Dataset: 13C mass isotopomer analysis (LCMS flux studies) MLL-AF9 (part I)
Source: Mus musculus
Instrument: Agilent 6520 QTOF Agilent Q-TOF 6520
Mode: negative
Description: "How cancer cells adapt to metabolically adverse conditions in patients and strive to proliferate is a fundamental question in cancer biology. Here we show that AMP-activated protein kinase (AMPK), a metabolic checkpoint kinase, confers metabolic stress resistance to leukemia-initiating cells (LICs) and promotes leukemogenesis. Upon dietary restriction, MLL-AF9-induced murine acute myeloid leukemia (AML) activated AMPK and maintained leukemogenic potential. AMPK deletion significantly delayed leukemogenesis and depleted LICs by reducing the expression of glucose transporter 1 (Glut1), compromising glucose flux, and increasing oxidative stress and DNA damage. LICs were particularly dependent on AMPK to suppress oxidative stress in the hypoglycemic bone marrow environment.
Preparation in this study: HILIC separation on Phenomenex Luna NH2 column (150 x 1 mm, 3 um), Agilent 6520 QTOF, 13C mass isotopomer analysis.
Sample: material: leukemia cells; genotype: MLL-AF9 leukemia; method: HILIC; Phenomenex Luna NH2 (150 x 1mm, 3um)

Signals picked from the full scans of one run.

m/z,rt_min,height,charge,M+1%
146.048,9.79,4.8e3,-,-
331.104,9.79,1.6e3,-,-
125.071,9.79,1.3e3,-,-
820.629,9.82,2.8e3,-,-
274.051,9.82,2.4e3,-,-
189.084,9.84,2.5e3,-,-
762.560,9.84,2.1e3,-,-
699.494,9.86,1.7e3,1,50
773.528,9.86,1.5e3,-,-
716.515,9.86,1.4e3,-,-
645.449,9.89,5.6e3,-,-
330.917,9.89,2.0e3,-,-
176.047,9.89,1.3e3,-,-
649.470,9.91,2.3e3,-,-
185.056,9.91,2.3e3,-,-
620.437,9.91,2.1e3,-,-
998.480,9.91,1.7e3,-,-
869.413,9.91,1.6e3,-,-
329.096,9.91,1.5e3,-,-
587.535,9.92,1.9e3,-,-
281.114,9.92,1.5e3,-,-
844.589,9.92,1.2e3,-,-
848.645,9.94,3.0e3,-,-
111.015,9.94,2.2e3,-,-
701.508,9.94,1.8e3,-,-
688.492,9.96,5.0e3,-,-
256.086,9.96,3.7e3,-,-
621.440,9.96,1.5e3,-,-
619.433,9.97,5.1e3,-,-
274.002,9.97,1.7e3,-,-
289.061,9.97,1.5e3,-,-
330.127,9.99,2.2e3,-,-
347.089,9.99,1.9e3,-,-
868.564,9.99,1.4e3,-,-
839.531,9.99,1.3e3,-,-
256.090,10.01,5.2e3,-,-
211.000,10.01,4.1e3,-,-
235.180,10.01,1.6e3,-,-
239.002,10.01,1.4e3,-,-
626.250,10.01,1.3e3,-,-
598.284,10.02,1.4e3,-,-
195.037,10.04,1.8e3,-,-
317.098,10.04,1.3e3,-,-
285.098,10.06,2.1e3,-,-
715.511,10.09,3.8e3,-,-
193.039,10.09,2.8e3,-,-
502.102,10.09,1.6e3,-,-
281.112,10.09,1.5e3,-,-
599.246,10.09,1.3e3,-,-
465.144,10.11,2.7e3,-,-
121.029,10.11,1.4e3,-,-
171.077,10.11,1.4e3,-,-
251.033,10.11,1.3e3,-,-
580.085,10.11,1.3e3,-,-
772.524,10.12,2.7e3,-,-
443.235,10.12,1.8e3,-,-
586.532,10.14,3.5e3,-,-
188.074,10.14,2.0e3,-,-
140.011,10.16,5.4e3,-,-
332.062,10.16,5.1e3,-,-
671.465,10.16,1.8e3,-,-
248.046,10.16,1.7e3,-,-
129.088,10.16,1.5e3,-,-
793.556,10.16,1.4e3,-,-
585.529,10.17,2.7e3,-,-
274.005,10.17,2.5e3,-,-
646.452,10.17,2.4e3,-,-
263.071,10.17,2.0e3,-,-
330.080,10.17,1.7e3,-,-
997.011,10.17,1.6e3,-,-
423.092,10.17,1.5e3,-,-
287.980,10.17,1.5e3,-,-
345.090,10.19,3.9e3,-,-
261.054,10.19,1.9e3,-,-
235.179,10.19,1.5e3,-,-
451.088,10.19,1.3e3,-,-
872.686,10.19,1.3e3,-,-
850.640,10.19,1.3e3,-,-
173.056,10.21,6.2e3,-,-
249.031,10.21,5.6e3,-,-
334.055,10.21,2.4e3,-,-
679.473,10.21,1.6e3,-,-
242.083,10.21,1.5e3,-,-
598.538,10.21,1.4e3,-,-
332.912,10.21,1.4e3,-,-
274.051,10.22,3.2e3,-,-
288.067,10.22,1.9e3,-,-
218.087,10.22,1.4e3,-,-
754.549,10.22,1.2e3,-,-
847.641,10.24,4.7e3,-,-
579.077,10.24,2.8e3,-,-
770.531,10.24,1.8e3,-,-
767.552,10.24,1.5e3,-,-
584.526,10.26,5.2e3,-,-
748.520,10.26,2.3e3,-,-
333.076,10.26,1.3e3,-,-
276.931,10.26,1.2e3,-,-
583.522,10.27,4.3e3,-,-
515.272,10.27,1.3e3,-,-
744.553,10.29,2.6e3,-,-
399.051,10.29,2.5e3,-,-
134.047,10.29,2.1e3,-,-
741.527,10.29,1.9e3,-,-
129.088,10.29,1.5e3,-,-
819.582,10.31,1.8e3,-,-
580.075,10.31,1.3e3,-,-
383.113,10.32,5.0e3,-,-
263.074,10.32,2.2e3,-,-
334.059,10.32,2.1e3,-,-
316.062,10.32,1.3e3,-,-
193.044,10.34,1.5e3,-,-
388.131,10.36,2.4e3,-,-
347.088,10.36,1.8e3,-,-
146.052,10.36,1.7e3,-,-
680.473,10.37,1.7e3,1,64
248.045,10.37,1.7e3,-,-
701.502,10.37,1.6e3,-,-
389.122,10.37,1.6e3,-,-
701.511,10.39,1.8e3,-,-
384.117,10.39,1.6e3,-,-
195.034,10.39,1.4e3,-,-
745.554,10.39,1.4e3,-,-
271.155,10.39,1.3e3,-,-
445.132,10.41,1.7e3,-,-
237.087,10.41,1.5e3,-,-
136.032,10.42,1.9e3,-,-
331.106,10.44,2.8e3,-,-
205.078,10.44,2.7e3,-,-
769.537,10.44,2.0e3,-,-
465.147,10.46,2.7e3,-,-
822.593,10.46,1.6e3,-,-
329.095,10.47,2.2e3,-,-
271.101,10.47,1.5e3,-,-
740.521,10.49,4.6e3,-,-
432.120,10.49,2.5e3,-,-
678.471,10.49,2.4e3,-,-
347.093,10.49,1.6e3,-,-
205.081,10.51,2.6e3,-,-
369.239,10.51,2.2e3,1,22
684.604,10.51,1.6e3,-,-
289.061,10.51,1.5e3,-,-
777.407,10.51,1.4e3,-,-
242.084,10.52,2.6e3,-,-
701.505,10.52,1.4e3,1,60
396.140,10.56,4.6e3,1,25
796.541,10.56,3.7e3,1,50
723.507,10.56,2.4e3,-,-
306.075,10.56,2.0e3,-,-
188.075,10.56,1.9e3,-,-
679.478,10.56,1.7e3,-,-
202.086,10.56,1.5e3,-,-
155.063,10.56,1.3e3,-,-
465.143,10.57,2.5e3,-,-
871.686,10.57,2.3e3,-,-
289.059,10.57,1.6e3,-,-
877.444,10.57,1.5e3,-,-
792.564,10.59,2.5e3,-,-
329.092,10.59,2.3e3,-,-
588.538,10.59,2.2e3,-,-
271.153,10.59,1.4e3,-,-
502.099,10.59,1.4e3,-,-
768.533,10.61,3.8e3,-,-
770.535,10.61,2.0e3,1,47
202.082,10.61,1.4e3,-,-
230.078,10.61,1.3e3,-,-
236.074,10.64,1.6e3,-,-
246.105,10.64,1.4e3,-,-
317.098,10.64,1.3e3,-,-
216.129,10.64,1.2e3,-,-
267.098,10.66,2.5e3,-,-
216.098,10.66,1.5e3,-,-
308.121,10.66,1.3e3,-,-
372.131,10.66,1.3e3,-,-
307.113,10.67,2.9e3,-,-
210.931,10.67,1.5e3,-,-
286.911,10.67,1.3e3,-,-
389.119,10.67,1.3e3,-,-
306.072,10.69,1.4e3,-,-
261.056,10.71,1.9e3,-,-
997.016,10.71,1.6e3,-,-
194.041,10.72,2.2e3,-,-
245.041,10.72,1.9e3,-,-
249.030,10.74,5.6e3,-,-
248.044,10.74,1.7e3,-,-
235.181,10.76,1.4e3,-,-
797.532,10.77,1.4e3,-,-
161.055,10.77,1.3e3,-,-
236.077,10.77,1.3e3,-,-
391.287,10.82,2.1e3,-,-
465.145,10.86,2.3e3,-,-
388.134,10.89,1.3e3,-,-
137.035,10.91,2.1e3,-,-
406.157,10.92,1.7e3,-,-
136.032,10.96,1.6e3,-,-
588.539,11.01,1.4e3,-,-
618.235,11.01,1.3e3,1,43
171.139,11.01,1.3e3,-,-
239.003,11.04,3.2e3,-,-
775.903,11.06,3.6e3,2,72
303.001,11.06,1.3e3,-,-
